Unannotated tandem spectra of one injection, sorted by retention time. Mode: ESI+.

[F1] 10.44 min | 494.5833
mz 226.9483, relInt 1.000
mz 242.2798, relInt 0.598
mz 492.5429, relInt 0.837

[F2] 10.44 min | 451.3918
mz 109.1078, relInt 0.276
mz 119.0850, relInt 0.265
mz 135.0911, relInt 0.265
mz 205.0805, relInt 0.546
mz 206.0807, relInt 0.411
mz 207.0898, relInt 0.270
mz 283.8042, relInt 0.287
mz 389.3330, relInt 0.308
mz 413.2581, relInt 0.535
mz 413.3384, relInt 0.600
mz 414.3425, relInt 0.541
mz 448.3462, relInt 0.957
mz 448.3764, relInt 1.000
mz 449.3566, relInt 0.287

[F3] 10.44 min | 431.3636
mz 109.0977, relInt 0.370
mz 123.1128, relInt 0.251
mz 126.9855, relInt 0.232
mz 184.8965, relInt 0.199
mz 205.0792, relInt 0.199
mz 226.9490, relInt 1.000
mz 227.9558, relInt 0.237
mz 254.2003, relInt 0.266
mz 267.2735, relInt 0.204
mz 311.2907, relInt 0.213
mz 318.8724, relInt 0.218
mz 329.2412, relInt 0.237
mz 393.2679, relInt 0.228
mz 429.3294, relInt 0.725

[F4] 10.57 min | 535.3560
mz 307.8039, relInt 0.534
mz 451.3089, relInt 1.000
mz 468.3478, relInt 0.693
mz 469.3330, relInt 0.625
mz 470.3285, relInt 0.545
mz 471.3650, relInt 0.545
mz 471.7929, relInt 0.511
mz 496.3001, relInt 0.580
mz 499.3023, relInt 0.807
mz 532.3396, relInt 0.773
mz 532.4069, relInt 0.591
mz 532.5801, relInt 0.489
mz 533.3288, relInt 0.602
mz 533.3715, relInt 0.807

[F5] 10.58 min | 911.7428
mz 237.1475, relInt 0.078
mz 451.3191, relInt 0.088
mz 466.5351, relInt 0.405
mz 467.1225, relInt 0.083
mz 467.3460, relInt 1.000
mz 467.5357, relInt 0.133
mz 468.3532, relInt 0.284
mz 469.3243, relInt 0.130
mz 485.3555, relInt 0.284
mz 486.3635, relInt 0.101
mz 488.4302, relInt 0.105
mz 506.3854, relInt 0.145
mz 570.3990, relInt 0.078
mz 657.3139, relInt 0.083

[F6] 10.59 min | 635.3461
mz 362.9227, relInt 0.172
mz 460.2215, relInt 0.169
mz 461.2282, relInt 0.262
mz 462.2333, relInt 0.195
mz 519.2358, relInt 0.109
mz 533.2513, relInt 0.159
mz 534.2625, relInt 0.088
mz 561.2830, relInt 1.000
mz 562.2862, relInt 0.476
mz 563.2966, relInt 0.521
mz 564.2978, relInt 0.184
mz 589.2735, relInt 0.103
mz 607.2900, relInt 0.100
mz 608.2875, relInt 0.099

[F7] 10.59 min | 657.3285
mz 107.0468, relInt 0.374
mz 226.9574, relInt 0.357
mz 252.8680, relInt 0.409
mz 273.1755, relInt 0.365
mz 327.2287, relInt 0.374
mz 388.8380, relInt 0.409
mz 427.3629, relInt 0.391
mz 429.9714, relInt 0.487
mz 521.3713, relInt 0.530
mz 539.2354, relInt 1.000
mz 585.2808, relInt 0.469
mz 587.3005, relInt 0.374
mz 639.4082, relInt 0.383
mz 655.7067, relInt 0.452

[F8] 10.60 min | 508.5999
mz 160.9680, relInt 0.095
mz 235.1225, relInt 0.097
mz 246.1411, relInt 0.097
mz 256.2956, relInt 0.159
mz 270.3243, relInt 0.107
mz 355.1418, relInt 0.143
mz 392.2443, relInt 0.113
mz 464.5188, relInt 0.115
mz 467.3457, relInt 1.000
mz 468.3511, relInt 0.652
mz 469.3218, relInt 0.148
mz 471.8008, relInt 0.118
mz 485.3538, relInt 0.100
mz 505.3810, relInt 0.095

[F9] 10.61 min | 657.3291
mz 165.0905, relInt 0.249
mz 252.8744, relInt 0.311
mz 469.2002, relInt 0.459
mz 511.2127, relInt 0.249
mz 516.2563, relInt 0.239
mz 524.8143, relInt 0.254
mz 539.2394, relInt 1.000
mz 540.2435, relInt 0.636
mz 541.2469, relInt 0.287
mz 556.2377, relInt 0.278
mz 584.2701, relInt 0.278
mz 585.2787, relInt 0.832
mz 586.2833, relInt 0.560
mz 587.2984, relInt 0.301

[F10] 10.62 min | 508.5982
mz 216.9157, relInt 0.233
mz 256.3026, relInt 0.318
mz 270.3154, relInt 0.489
mz 326.7726, relInt 0.250
mz 378.2757, relInt 0.278
mz 442.8706, relInt 0.347
mz 465.3324, relInt 0.256
mz 466.8568, relInt 0.239
mz 467.3471, relInt 1.000
mz 468.3539, relInt 0.267
mz 469.3846, relInt 0.250
mz 478.3315, relInt 0.335
mz 506.3937, relInt 0.307
mz 506.5654, relInt 0.386

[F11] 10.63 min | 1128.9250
mz 158.9681, relInt 0.081
mz 226.9475, relInt 0.071
mz 410.0236, relInt 0.066
mz 447.9038, relInt 0.068
mz 466.5274, relInt 0.138
mz 467.5560, relInt 0.088
mz 494.5647, relInt 0.119
mz 635.3220, relInt 1.000
mz 636.0242, relInt 0.094
mz 636.3304, relInt 0.674
mz 657.3069, relInt 0.202
mz 658.3051, relInt 0.107
mz 893.7801, relInt 0.078
mz 897.6282, relInt 0.077

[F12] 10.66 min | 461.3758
mz 158.9645, relInt 0.349
mz 163.0707, relInt 0.269
mz 164.0754, relInt 0.273
mz 187.1509, relInt 0.235
mz 193.0811, relInt 0.311
mz 222.1941, relInt 0.252
mz 226.9064, relInt 0.219
mz 226.9459, relInt 0.353
mz 303.2644, relInt 1.000
mz 304.2642, relInt 0.256
mz 306.3203, relInt 0.223
mz 443.3431, relInt 0.706
mz 458.3333, relInt 0.231
mz 459.3326, relInt 0.361

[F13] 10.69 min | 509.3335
mz 97.0590, relInt 0.362
mz 226.9512, relInt 1.000
mz 308.0412, relInt 0.362
mz 451.3849, relInt 0.510
mz 467.3415, relInt 0.885
mz 469.3694, relInt 0.671
mz 484.0688, relInt 0.389
mz 492.5618, relInt 0.362
mz 506.3246, relInt 0.396
mz 506.5597, relInt 0.362
mz 507.3098, relInt 0.396
mz 507.3470, relInt 0.583
mz 507.3818, relInt 0.369
mz 507.5711, relInt 0.476

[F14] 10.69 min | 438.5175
mz 54.9649, relInt 0.746
mz 134.8718, relInt 0.746
mz 138.1344, relInt 0.727
mz 156.9784, relInt 0.836
mz 231.1392, relInt 0.891
mz 298.2241, relInt 0.654
mz 355.2143, relInt 0.673
mz 371.1674, relInt 0.636
mz 387.1809, relInt 1.000
mz 403.3386, relInt 0.600
mz 413.6753, relInt 0.709
mz 425.3671, relInt 0.691
mz 436.3482, relInt 0.763
mz 436.4878, relInt 0.509

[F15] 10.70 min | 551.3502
mz 215.0993, relInt 0.097
mz 227.0614, relInt 0.183
mz 253.1738, relInt 0.103
mz 295.0532, relInt 0.080
mz 301.2047, relInt 0.092
mz 455.3644, relInt 0.092
mz 483.3429, relInt 0.162
mz 505.3263, relInt 0.302
mz 506.3292, relInt 0.084
mz 506.5735, relInt 0.086
mz 509.3140, relInt 1.000
mz 510.3194, relInt 0.168
mz 511.3145, relInt 0.113
mz 531.4030, relInt 0.088

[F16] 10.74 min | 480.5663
mz 198.0160, relInt 0.183
mz 215.0644, relInt 0.545
mz 225.0545, relInt 0.171
mz 226.9842, relInt 0.171
mz 227.0643, relInt 1.000
mz 228.0672, relInt 0.241
mz 256.2925, relInt 0.202
mz 259.0626, relInt 0.163
mz 271.3136, relInt 0.167
mz 389.3368, relInt 0.206
mz 394.2574, relInt 0.183
mz 407.7607, relInt 0.167
mz 466.3223, relInt 0.210
mz 478.5172, relInt 0.241

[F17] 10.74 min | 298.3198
mz 97.0959, relInt 0.529
mz 142.1393, relInt 0.724
mz 184.8832, relInt 1.000
mz 185.8836, relInt 0.448
mz 251.2985, relInt 0.494
mz 252.8849, relInt 0.586
mz 258.0768, relInt 0.414
mz 258.2879, relInt 0.425
mz 267.2798, relInt 0.506
mz 296.1971, relInt 0.460
mz 296.3255, relInt 0.402

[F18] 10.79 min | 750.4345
mz 495.5749, relInt 0.017
mz 632.4191, relInt 0.013
mz 653.3120, relInt 0.013
mz 693.3490, relInt 0.101
mz 694.3561, relInt 0.020
mz 695.3492, relInt 0.026
mz 707.2456, relInt 0.013
mz 709.3804, relInt 1.000
mz 709.8419, relInt 0.012
mz 710.3824, relInt 0.443
mz 711.3797, relInt 0.453
mz 711.5565, relInt 0.013
mz 712.3823, relInt 0.202
mz 713.3903, relInt 0.061

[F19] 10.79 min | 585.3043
mz 107.9677, relInt 0.964
mz 147.0798, relInt 0.714
mz 175.1518, relInt 0.804
mz 243.9344, relInt 0.768
mz 276.2777, relInt 1.000
mz 281.9004, relInt 0.821
mz 292.2531, relInt 0.750
mz 380.9207, relInt 0.892
mz 430.9106, relInt 0.786
mz 433.3766, relInt 0.786
mz 446.8591, relInt 0.750
mz 502.4531, relInt 0.839
mz 516.4242, relInt 0.732
mz 570.4673, relInt 0.750

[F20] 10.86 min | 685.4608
mz 158.9629, relInt 0.676
mz 226.9455, relInt 1.000
mz 254.8903, relInt 0.533
mz 352.7132, relInt 0.524
mz 430.9044, relInt 0.581
mz 465.3020, relInt 0.533
mz 509.2021, relInt 0.543
mz 527.2086, relInt 0.800
mz 573.3079, relInt 0.790
mz 575.3460, relInt 0.600
mz 642.2812, relInt 0.590
mz 643.2890, relInt 0.886
mz 682.4163, relInt 0.543
mz 683.3386, relInt 0.543

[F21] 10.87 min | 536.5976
mz 199.0938, relInt 0.459
mz 282.2816, relInt 0.440
mz 284.2910, relInt 1.000
mz 286.8108, relInt 0.413
mz 336.8030, relInt 0.706
mz 357.2778, relInt 0.385
mz 453.3115, relInt 0.404
mz 453.7735, relInt 0.413
mz 465.3449, relInt 0.513
mz 465.8431, relInt 0.413
mz 467.3474, relInt 0.844
mz 489.7939, relInt 0.385
mz 491.3073, relInt 0.679
mz 494.3548, relInt 0.422

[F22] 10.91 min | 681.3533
mz 221.1448, relInt 0.269
mz 362.9284, relInt 0.602
mz 388.8634, relInt 0.288
mz 503.2495, relInt 0.333
mz 549.2880, relInt 0.492
mz 593.2790, relInt 1.000
mz 594.2768, relInt 0.845
mz 635.2854, relInt 0.279
mz 661.6645, relInt 0.323
mz 677.4481, relInt 0.980
mz 677.5034, relInt 0.264
mz 678.4750, relInt 0.482
mz 679.4421, relInt 0.433
mz 679.4883, relInt 0.388

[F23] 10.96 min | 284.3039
mz 44.9752, relInt 1.000
mz 133.0820, relInt 1.000
mz 200.0697, relInt 0.902
mz 269.1700, relInt 0.975
mz 282.2808, relInt 0.683

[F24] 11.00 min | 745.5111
mz 146.1208, relInt 0.054
mz 226.9471, relInt 0.106
mz 293.0441, relInt 0.073
mz 357.7777, relInt 0.059
mz 361.2004, relInt 0.122
mz 362.2065, relInt 0.065
mz 431.2714, relInt 0.072
mz 451.2163, relInt 0.058
mz 522.5852, relInt 0.072
mz 693.3472, relInt 0.155
mz 708.2181, relInt 0.054
mz 709.3805, relInt 1.000
mz 710.3845, relInt 0.126
mz 743.4564, relInt 0.092

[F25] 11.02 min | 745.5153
mz 158.0700, relInt 0.071
mz 226.9483, relInt 0.154
mz 274.0224, relInt 0.069
mz 293.0427, relInt 0.068
mz 361.1916, relInt 0.096
mz 362.2015, relInt 0.068
mz 495.5521, relInt 0.105
mz 508.5770, relInt 0.079
mz 531.3647, relInt 0.093
mz 693.3382, relInt 0.128
mz 709.3765, relInt 1.000
mz 710.3878, relInt 0.071
mz 743.4559, relInt 0.194
mz 743.5538, relInt 0.072

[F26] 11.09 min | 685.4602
mz 226.9490, relInt 1.000
mz 243.9391, relInt 0.477
mz 270.1124, relInt 0.513
mz 294.9299, relInt 0.550
mz 334.1791, relInt 0.523
mz 352.8996, relInt 0.486
mz 465.3270, relInt 0.605
mz 615.4702, relInt 0.495
mz 616.5732, relInt 0.670
mz 617.5681, relInt 0.779
mz 619.5556, relInt 0.513
mz 675.4778, relInt 0.495
mz 682.3377, relInt 0.605
mz 683.4532, relInt 0.523

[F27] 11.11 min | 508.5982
mz 226.9512, relInt 0.667
mz 256.3041, relInt 0.417
mz 258.3017, relInt 0.392
mz 270.3179, relInt 0.650
mz 270.9869, relInt 0.392
mz 306.8900, relInt 0.517
mz 352.7991, relInt 0.442
mz 357.9545, relInt 0.425
mz 373.2412, relInt 0.458
mz 389.8490, relInt 0.425
mz 424.7314, relInt 0.417
mz 429.2637, relInt 0.442
mz 476.3231, relInt 0.400
mz 506.5631, relInt 1.000

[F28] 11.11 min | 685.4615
mz 158.9597, relInt 0.387
mz 175.9509, relInt 0.378
mz 226.9498, relInt 1.000
mz 284.8187, relInt 0.387
mz 321.1808, relInt 0.495
mz 378.9074, relInt 0.495
mz 514.3503, relInt 0.378
mz 541.8002, relInt 0.396
mz 568.7859, relInt 0.540
mz 617.4478, relInt 0.522
mz 640.4230, relInt 0.378
mz 682.3365, relInt 0.396
mz 683.4411, relInt 0.387
mz 683.4968, relInt 0.514

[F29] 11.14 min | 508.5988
mz 226.9458, relInt 0.545
mz 240.2840, relInt 0.439
mz 256.2970, relInt 0.545
mz 270.3150, relInt 0.634
mz 290.2818, relInt 0.431
mz 306.8873, relInt 0.870
mz 464.5124, relInt 0.480
mz 476.2995, relInt 0.520
mz 478.1779, relInt 0.439
mz 505.3268, relInt 0.577
mz 505.4091, relInt 0.675
mz 505.8133, relInt 0.569
mz 506.3213, relInt 1.000
mz 506.5586, relInt 0.854

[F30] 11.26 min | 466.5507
mz 158.9608, relInt 0.291
mz 226.9487, relInt 0.297
mz 228.9651, relInt 0.248
mz 242.2887, relInt 1.000
mz 243.2962, relInt 0.333
mz 263.2022, relInt 0.248
mz 270.2232, relInt 0.285
mz 323.0588, relInt 0.248
mz 335.1580, relInt 0.248
mz 403.2480, relInt 0.260
mz 427.2483, relInt 0.315
mz 429.3759, relInt 0.370
mz 442.9955, relInt 0.267
mz 464.5103, relInt 0.636

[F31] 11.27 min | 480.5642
mz 71.9420, relInt 0.562
mz 156.1313, relInt 0.548
mz 226.9501, relInt 0.575
mz 228.2318, relInt 0.630
mz 229.2363, relInt 0.589
mz 242.2775, relInt 0.603
mz 245.7950, relInt 0.534
mz 256.2609, relInt 1.000
mz 270.3148, relInt 0.630
mz 371.3161, relInt 0.562
mz 410.7971, relInt 0.589
mz 441.2419, relInt 0.644
mz 441.2966, relInt 0.575
mz 443.3139, relInt 0.534

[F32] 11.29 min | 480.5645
mz 161.0441, relInt 0.400
mz 216.1249, relInt 0.438
mz 254.2769, relInt 0.495
mz 256.2598, relInt 1.000
mz 270.3086, relInt 0.419
mz 284.2894, relInt 0.533
mz 286.3149, relInt 0.400
mz 293.2845, relInt 0.524
mz 312.3174, relInt 0.438
mz 313.3242, relInt 0.429
mz 342.3863, relInt 0.476
mz 416.3855, relInt 0.429
mz 447.7930, relInt 0.448
mz 478.2169, relInt 0.419

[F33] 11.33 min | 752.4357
mz 226.9512, relInt 0.200
mz 363.2373, relInt 0.102
mz 379.2590, relInt 0.094
mz 447.2536, relInt 0.091
mz 447.8936, relInt 0.096
mz 709.3765, relInt 1.000
mz 710.3836, relInt 0.534
mz 711.3759, relInt 0.468
mz 712.3699, relInt 0.166
mz 713.3759, relInt 0.154
mz 748.8477, relInt 0.114
mz 749.4282, relInt 0.104
mz 749.4987, relInt 0.102
mz 750.5220, relInt 0.146

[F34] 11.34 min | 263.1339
mz 108.0088, relInt 0.150
mz 133.0885, relInt 0.154
mz 152.9447, relInt 0.142
mz 178.0531, relInt 0.163
mz 195.9771, relInt 0.195
mz 207.1291, relInt 0.167
mz 223.2342, relInt 0.260
mz 244.1286, relInt 0.163
mz 252.8569, relInt 0.159
mz 261.1306, relInt 1.000

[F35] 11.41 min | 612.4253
mz 136.1117, relInt 0.540
mz 200.9512, relInt 0.697
mz 217.1120, relInt 0.605
mz 226.9849, relInt 0.671
mz 250.0354, relInt 0.632
mz 320.8663, relInt 0.632
mz 340.2388, relInt 0.553
mz 403.2964, relInt 0.540
mz 410.3095, relInt 0.579
mz 430.9057, relInt 0.566
mz 510.3892, relInt 0.553
mz 545.2714, relInt 0.553
mz 569.3690, relInt 0.803
mz 610.6380, relInt 1.000

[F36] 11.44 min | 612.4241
mz 135.0609, relInt 0.490
mz 158.9666, relInt 0.712
mz 226.9532, relInt 0.942
mz 299.1620, relInt 0.481
mz 355.3254, relInt 0.452
mz 409.2986, relInt 0.625
mz 460.8922, relInt 0.481
mz 488.8386, relInt 0.442
mz 545.2764, relInt 1.000
mz 569.3802, relInt 0.548
mz 578.3708, relInt 0.433
mz 608.6621, relInt 0.423
mz 610.4618, relInt 0.423
mz 610.6464, relInt 0.731

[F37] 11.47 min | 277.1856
mz 121.9629, relInt 0.580
mz 129.0623, relInt 0.551
mz 194.0025, relInt 0.406
mz 236.0514, relInt 0.826
mz 237.0563, relInt 0.507
mz 238.0441, relInt 1.000
mz 238.9017, relInt 0.667
mz 254.0642, relInt 0.797
mz 256.0622, relInt 0.840
mz 257.0684, relInt 0.652
mz 275.1079, relInt 0.623
mz 275.1411, relInt 0.565

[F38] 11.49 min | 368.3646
mz 158.9646, relInt 0.057
mz 184.8928, relInt 0.108
mz 197.9773, relInt 0.077
mz 280.2959, relInt 0.069
mz 282.3135, relInt 1.000
mz 283.3187, relInt 0.382
mz 298.3108, relInt 0.055
mz 308.3271, relInt 0.201
mz 312.3105, relInt 0.055
mz 326.3416, relInt 0.501
mz 327.3410, relInt 0.089
mz 350.3430, relInt 0.055
mz 366.2523, relInt 0.052
mz 366.3704, relInt 0.055

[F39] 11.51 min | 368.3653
mz 101.0560, relInt 0.060
mz 184.8898, relInt 0.077
mz 226.2204, relInt 0.069
mz 282.3123, relInt 1.000
mz 283.3196, relInt 0.219
mz 298.3055, relInt 0.060
mz 299.1105, relInt 0.065
mz 301.1609, relInt 0.078
mz 308.3293, relInt 0.212
mz 312.3272, relInt 0.085
mz 324.3188, relInt 0.131
mz 326.3417, relInt 0.476
mz 327.3440, relInt 0.258
mz 328.3436, relInt 0.073

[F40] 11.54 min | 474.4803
mz 128.1452, relInt 0.661
mz 133.9781, relInt 0.644
mz 172.1165, relInt 0.762
mz 181.0234, relInt 0.830
mz 200.9478, relInt 0.678
mz 222.1293, relInt 0.830
mz 234.1162, relInt 0.627
mz 289.1804, relInt 0.644
mz 362.9330, relInt 0.932
mz 416.3090, relInt 0.661
mz 471.3161, relInt 0.746
mz 471.3610, relInt 1.000
mz 472.1120, relInt 0.949
mz 472.3735, relInt 0.915

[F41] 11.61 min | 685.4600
mz 193.0820, relInt 0.309
mz 203.0562, relInt 0.309
mz 226.9517, relInt 0.566
mz 228.9464, relInt 0.331
mz 260.1281, relInt 0.331
mz 270.3024, relInt 0.316
mz 294.9428, relInt 0.566
mz 352.8363, relInt 0.382
mz 388.8512, relInt 0.382
mz 610.3707, relInt 0.338
mz 621.4709, relInt 1.000
mz 622.4738, relInt 0.500
mz 682.4782, relInt 0.397
mz 683.4671, relInt 0.551

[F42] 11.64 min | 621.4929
mz 211.0560, relInt 1.000
mz 212.0645, relInt 0.385
mz 226.9506, relInt 0.521
mz 335.2489, relInt 0.362
mz 351.2527, relInt 0.288
mz 379.2451, relInt 0.303
mz 394.2679, relInt 0.677
mz 407.2752, relInt 0.731
mz 477.3502, relInt 0.346
mz 478.3580, relInt 0.303
mz 491.3304, relInt 0.498
mz 603.4608, relInt 0.408
mz 619.4357, relInt 0.284
mz 619.4927, relInt 0.292

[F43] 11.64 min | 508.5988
mz 107.0471, relInt 0.461
mz 226.9551, relInt 0.726
mz 256.2583, relInt 0.578
mz 256.2972, relInt 1.000
mz 270.3082, relInt 0.441
mz 274.2202, relInt 0.441
mz 284.3048, relInt 0.431
mz 285.2921, relInt 0.687
mz 371.1655, relInt 0.608
mz 413.2704, relInt 0.431
mz 471.7809, relInt 0.412
mz 500.3178, relInt 0.451
mz 505.3254, relInt 0.471
mz 506.5380, relInt 0.510

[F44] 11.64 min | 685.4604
mz 137.0953, relInt 0.234
mz 159.0700, relInt 0.211
mz 211.0528, relInt 0.225
mz 226.9481, relInt 0.454
mz 236.1315, relInt 0.206
mz 301.2130, relInt 0.383
mz 362.9298, relInt 0.225
mz 377.2466, relInt 0.244
mz 430.9035, relInt 0.344
mz 611.8955, relInt 0.220
mz 621.4723, relInt 1.000
mz 622.4841, relInt 0.225
mz 670.5570, relInt 0.225
mz 682.7265, relInt 0.211

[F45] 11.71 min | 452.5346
mz 119.0439, relInt 0.684
mz 187.0398, relInt 1.000
mz 188.0372, relInt 0.649
mz 229.2699, relInt 0.719
mz 256.2958, relInt 0.702
mz 261.0209, relInt 0.719
mz 269.8637, relInt 0.790
mz 343.1821, relInt 0.684
mz 370.8218, relInt 0.614
mz 371.1681, relInt 0.772
mz 381.2969, relInt 0.702
mz 435.4333, relInt 0.719
mz 450.2348, relInt 0.631

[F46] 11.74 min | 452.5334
mz 187.0340, relInt 0.831
mz 216.9229, relInt 1.000
mz 226.9476, relInt 0.577
mz 228.2813, relInt 0.774
mz 256.2976, relInt 0.662
mz 265.1040, relInt 0.648
mz 320.8691, relInt 0.732
mz 343.2957, relInt 0.563
mz 352.8028, relInt 0.831
mz 383.2847, relInt 0.774
mz 385.3028, relInt 0.929
mz 448.7231, relInt 0.591
mz 450.4957, relInt 0.817
mz 450.7281, relInt 0.577

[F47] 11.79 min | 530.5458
mz 90.9746, relInt 0.284
mz 226.9519, relInt 1.000
mz 242.9173, relInt 0.233
mz 245.1435, relInt 0.284
mz 288.1432, relInt 0.227
mz 330.2970, relInt 0.250
mz 353.3654, relInt 0.301
mz 376.2535, relInt 0.250
mz 394.8907, relInt 0.199
mz 398.3647, relInt 0.290
mz 398.4585, relInt 0.244
mz 403.3443, relInt 0.210
mz 509.4318, relInt 0.239
mz 528.4214, relInt 0.233

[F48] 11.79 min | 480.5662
mz 110.1040, relInt 0.400
mz 177.1221, relInt 0.360
mz 228.2325, relInt 0.440
mz 238.2495, relInt 0.450
mz 242.2840, relInt 0.270
mz 256.2580, relInt 1.000
mz 256.2906, relInt 0.410
mz 270.3202, relInt 0.490
mz 384.1434, relInt 0.430
mz 413.2659, relInt 0.300
mz 420.3854, relInt 0.400
mz 442.2882, relInt 0.370
mz 464.5370, relInt 0.440
mz 478.5281, relInt 0.390

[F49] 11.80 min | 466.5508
mz 97.1000, relInt 1.000
mz 158.9625, relInt 0.816
mz 185.8819, relInt 0.796
mz 226.8320, relInt 0.714
mz 263.1314, relInt 0.919
mz 270.3086, relInt 0.816
mz 322.3440, relInt 0.796
mz 344.1636, relInt 0.776
mz 463.7823, relInt 1.000
mz 464.2668, relInt 0.980
mz 464.3488, relInt 0.776
mz 464.5157, relInt 0.960
mz 464.6915, relInt 0.735

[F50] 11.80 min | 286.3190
mz 203.9020, relInt 1.000
mz 208.9837, relInt 0.902
mz 217.1150, relInt 0.765
mz 243.1313, relInt 0.784
mz 243.8830, relInt 0.902
mz 245.8826, relInt 0.784
mz 254.9152, relInt 0.863
mz 284.2809, relInt 0.941
mz 284.3307, relInt 0.549

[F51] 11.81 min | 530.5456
mz 158.9622, relInt 0.144
mz 226.9501, relInt 1.000
mz 228.9532, relInt 0.097
mz 251.8265, relInt 0.077
mz 260.8702, relInt 0.083
mz 294.9349, relInt 0.117
mz 307.3115, relInt 0.089
mz 328.9315, relInt 0.077
mz 362.9205, relInt 0.112
mz 398.3632, relInt 0.295
mz 399.3667, relInt 0.091
mz 430.9021, relInt 0.115
mz 508.9743, relInt 0.089
mz 528.5508, relInt 0.289

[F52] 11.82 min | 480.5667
mz 254.2847, relInt 0.873
mz 279.1567, relInt 0.727
mz 303.2566, relInt 0.673
mz 313.1907, relInt 0.673
mz 343.1247, relInt 0.709
mz 371.1559, relInt 0.673
mz 411.3186, relInt 0.764
mz 413.2666, relInt 1.000
mz 415.1015, relInt 0.909
mz 426.1885, relInt 0.746
mz 464.2417, relInt 0.909
mz 466.3454, relInt 0.673
mz 478.0793, relInt 0.691
mz 478.5444, relInt 0.727

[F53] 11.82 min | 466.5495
mz 153.0926, relInt 0.416
mz 162.9392, relInt 0.485
mz 191.8997, relInt 0.396
mz 203.0193, relInt 0.346
mz 216.9217, relInt 0.376
mz 226.9492, relInt 1.000
mz 357.2692, relInt 0.445
mz 399.9662, relInt 0.386
mz 403.3528, relInt 0.366
mz 423.3293, relInt 0.376
mz 430.6625, relInt 0.406
mz 446.2659, relInt 0.346
mz 464.4132, relInt 0.673
mz 464.5195, relInt 0.802

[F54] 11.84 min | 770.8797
mz 158.9628, relInt 0.271
mz 226.9501, relInt 1.000
mz 294.9371, relInt 0.095
mz 362.9233, relInt 0.556
mz 430.9130, relInt 0.608
mz 498.9015, relInt 0.823
mz 498.9659, relInt 0.089
mz 566.8883, relInt 0.464
mz 567.8930, relInt 0.092
mz 568.8798, relInt 0.099
mz 634.8773, relInt 0.641
mz 702.8629, relInt 0.179
mz 730.4927, relInt 0.089
mz 767.5020, relInt 0.092

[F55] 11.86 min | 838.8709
mz 226.9494, relInt 1.000
mz 227.9480, relInt 0.087
mz 362.9246, relInt 0.348
mz 430.9108, relInt 0.645
mz 494.5532, relInt 0.129
mz 498.9023, relInt 0.145
mz 523.6025, relInt 0.074
mz 566.8854, relInt 0.660
mz 567.9060, relInt 0.084
mz 590.6738, relInt 0.074
mz 634.8756, relInt 0.306
mz 702.8610, relInt 0.495
mz 770.8441, relInt 0.103
mz 836.5410, relInt 0.082

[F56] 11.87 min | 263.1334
mz 174.9931, relInt 0.129
mz 190.9652, relInt 0.116
mz 193.0702, relInt 0.113
mz 242.8623, relInt 0.084
mz 242.9478, relInt 0.137
mz 261.1305, relInt 1.000

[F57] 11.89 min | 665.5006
mz 158.9628, relInt 0.340
mz 226.9494, relInt 1.000
mz 294.9344, relInt 0.218
mz 307.1266, relInt 0.164
mz 345.1951, relInt 0.167
mz 362.9242, relInt 0.672
mz 430.9161, relInt 0.463
mz 464.8894, relInt 0.197
mz 498.9047, relInt 0.155
mz 510.5527, relInt 0.179
mz 662.4553, relInt 0.251
mz 662.7473, relInt 0.161
mz 663.4666, relInt 0.546
mz 663.7634, relInt 0.164

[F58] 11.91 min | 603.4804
mz 158.9614, relInt 0.403
mz 226.9498, relInt 1.000
mz 234.1179, relInt 0.217
mz 235.1301, relInt 0.290
mz 295.1736, relInt 0.222
mz 362.9283, relInt 0.339
mz 400.9590, relInt 0.290
mz 404.8022, relInt 0.222
mz 430.9234, relInt 0.403
mz 498.9002, relInt 0.312
mz 508.5379, relInt 0.317
mz 566.9039, relInt 0.272
mz 601.4436, relInt 0.742
mz 601.5435, relInt 0.312

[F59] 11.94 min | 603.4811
mz 118.0820, relInt 0.273
mz 158.9630, relInt 0.475
mz 226.9483, relInt 0.946
mz 227.9529, relInt 0.568
mz 234.1663, relInt 0.284
mz 319.2204, relInt 0.366
mz 362.9261, relInt 0.934
mz 390.2934, relInt 0.284
mz 430.9118, relInt 0.443
mz 566.8902, relInt 0.328
mz 570.3918, relInt 0.311
mz 597.3807, relInt 0.306
mz 600.4683, relInt 0.300
mz 601.4453, relInt 1.000

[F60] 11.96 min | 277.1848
mz 110.9118, relInt 0.358
mz 135.0916, relInt 0.368
mz 171.9633, relInt 0.396
mz 188.9010, relInt 0.377
mz 218.1107, relInt 0.490
mz 236.0530, relInt 0.623
mz 246.9234, relInt 0.396
mz 253.9631, relInt 0.368
mz 254.0636, relInt 1.000
mz 256.0577, relInt 0.377
mz 261.1500, relInt 0.415
mz 275.1237, relInt 0.962
mz 275.1620, relInt 0.745
mz 275.2597, relInt 0.443

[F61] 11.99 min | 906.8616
mz 158.9635, relInt 0.138
mz 226.9498, relInt 1.000
mz 362.9271, relInt 0.170
mz 430.9117, relInt 0.107
mz 494.5612, relInt 0.161
mz 498.8945, relInt 0.103
mz 505.3521, relInt 0.105
mz 575.2709, relInt 0.118
mz 576.2571, relInt 0.114
mz 634.8731, relInt 0.144
mz 702.8587, relInt 0.284
mz 770.8445, relInt 0.120
mz 771.8693, relInt 0.112
mz 903.5766, relInt 0.140

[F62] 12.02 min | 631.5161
mz 122.0930, relInt 0.128
mz 158.9613, relInt 0.455
mz 226.9499, relInt 1.000
mz 226.9855, relInt 0.107
mz 294.9362, relInt 0.168
mz 362.9255, relInt 0.536
mz 363.9273, relInt 0.128
mz 369.8347, relInt 0.103
mz 430.9139, relInt 0.358
mz 431.9186, relInt 0.158
mz 498.8981, relInt 0.348
mz 530.5321, relInt 0.125
mz 628.4554, relInt 0.241
mz 629.4684, relInt 0.225

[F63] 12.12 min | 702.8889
mz 158.9626, relInt 0.188
mz 226.9501, relInt 0.656
mz 226.9784, relInt 0.083
mz 228.9522, relInt 0.070
mz 294.9362, relInt 0.098
mz 362.9248, relInt 0.352
mz 430.9123, relInt 1.000
mz 431.9199, relInt 0.082
mz 432.9121, relInt 0.090
mz 498.9016, relInt 0.320
mz 566.8868, relInt 0.217
mz 634.8759, relInt 0.091
mz 699.4731, relInt 0.082
mz 700.5172, relInt 0.068

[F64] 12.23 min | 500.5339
mz 158.9618, relInt 0.249
mz 175.9533, relInt 0.057
mz 226.9488, relInt 1.000
mz 227.2700, relInt 0.042
mz 227.9531, relInt 0.049
mz 294.9403, relInt 0.065
mz 320.8846, relInt 0.050
mz 362.9257, relInt 0.135
mz 363.9224, relInt 0.044
mz 399.3087, relInt 0.042
mz 400.3203, relInt 0.048
mz 430.9130, relInt 0.107
mz 497.5711, relInt 0.110
mz 498.5775, relInt 0.078

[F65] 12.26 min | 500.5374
mz 59.9888, relInt 0.051
mz 158.9633, relInt 0.244
mz 226.9509, relInt 1.000
mz 228.9634, relInt 0.070
mz 294.9393, relInt 0.094
mz 318.7961, relInt 0.051
mz 362.9249, relInt 0.237
mz 399.3110, relInt 0.079
mz 469.3131, relInt 0.058
mz 497.2126, relInt 0.088
mz 497.5720, relInt 0.180
mz 498.1806, relInt 0.050
mz 498.3146, relInt 0.052
mz 498.5843, relInt 0.126

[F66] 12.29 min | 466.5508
mz 129.9861, relInt 0.339
mz 143.0855, relInt 0.339
mz 184.2057, relInt 0.306
mz 226.9440, relInt 0.297
mz 242.2806, relInt 1.000
mz 261.1075, relInt 0.430
mz 368.0097, relInt 0.297
mz 396.7753, relInt 0.297
mz 416.8299, relInt 0.364
mz 434.1547, relInt 0.388
mz 434.7065, relInt 0.364
mz 447.1651, relInt 0.314
mz 463.1948, relInt 0.397
mz 464.2820, relInt 0.322

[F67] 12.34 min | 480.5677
mz 146.9081, relInt 0.720
mz 228.2339, relInt 0.720
mz 254.2862, relInt 1.000
mz 270.3099, relInt 0.680
mz 271.9568, relInt 0.980
mz 373.8941, relInt 0.840
mz 421.2220, relInt 0.720
mz 435.0261, relInt 0.800
mz 438.8371, relInt 0.700
mz 450.2599, relInt 0.860
mz 454.3701, relInt 0.940
mz 475.6704, relInt 0.700
mz 477.3779, relInt 0.900
mz 478.2263, relInt 0.980

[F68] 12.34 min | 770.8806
mz 158.9620, relInt 0.385
mz 226.9484, relInt 1.000
mz 227.9513, relInt 0.106
mz 242.2784, relInt 0.100
mz 245.0841, relInt 0.092
mz 362.9232, relInt 0.242
mz 430.9090, relInt 0.440
mz 431.9279, relInt 0.094
mz 498.8968, relInt 0.440
mz 566.8868, relInt 0.296
mz 575.4349, relInt 0.092
mz 626.8139, relInt 0.094
mz 634.8680, relInt 0.165
mz 767.5108, relInt 0.117

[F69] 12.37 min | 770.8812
mz 158.9608, relInt 0.272
mz 226.9491, relInt 1.000
mz 227.0026, relInt 0.069
mz 362.9261, relInt 0.150
mz 430.9082, relInt 0.398
mz 431.9272, relInt 0.088
mz 433.9223, relInt 0.067
mz 498.8981, relInt 0.352
mz 499.8996, relInt 0.075
mz 500.8819, relInt 0.080
mz 566.8862, relInt 0.243
mz 632.5372, relInt 0.072
mz 634.8716, relInt 0.086
mz 635.8693, relInt 0.099

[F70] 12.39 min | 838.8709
mz 107.9698, relInt 0.084
mz 158.9613, relInt 0.246
mz 226.9499, relInt 1.000
mz 301.1844, relInt 0.085
mz 362.9228, relInt 0.183
mz 369.2339, relInt 0.098
mz 430.9095, relInt 0.141
mz 499.9015, relInt 0.108
mz 566.8875, relInt 0.470
mz 634.8688, relInt 0.101
mz 702.8614, relInt 0.366
mz 703.8764, relInt 0.085
mz 770.8568, relInt 0.087
mz 771.8511, relInt 0.087

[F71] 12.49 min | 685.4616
mz 226.9489, relInt 1.000

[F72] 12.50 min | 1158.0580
mz 158.8094, relInt 0.045
mz 226.9505, relInt 0.089
mz 362.9181, relInt 0.057
mz 375.8071, relInt 0.049
mz 430.9022, relInt 0.049
mz 474.9213, relInt 0.049
mz 494.5642, relInt 1.000
mz 495.5674, relInt 0.424
mz 496.5705, relInt 0.068
mz 498.9020, relInt 0.054
mz 546.9599, relInt 0.047
mz 744.8468, relInt 0.048
mz 854.8063, relInt 0.053
mz 1057.0190, relInt 0.060

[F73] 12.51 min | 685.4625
mz 685.4632, relInt 1.000

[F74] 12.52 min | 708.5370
mz 226.9636, relInt 0.106
mz 439.2214, relInt 0.305
mz 495.2836, relInt 1.000
mz 496.2873, relInt 0.391
mz 497.2884, relInt 0.171
mz 551.3430, relInt 0.335
mz 552.3513, relInt 0.126
mz 607.4152, relInt 0.211
mz 608.4180, relInt 0.196
mz 663.4764, relInt 0.871
mz 664.4809, relInt 0.221
mz 665.4699, relInt 0.101
mz 697.1476, relInt 0.102
mz 708.5385, relInt 0.814

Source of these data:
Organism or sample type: Cyanobacteria
Acquired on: maXis
Preparation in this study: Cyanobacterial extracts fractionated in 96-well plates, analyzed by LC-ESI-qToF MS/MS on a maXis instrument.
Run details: method: LC-ESI-qToF MS/MS, maXis
Project: Cyanobacteria
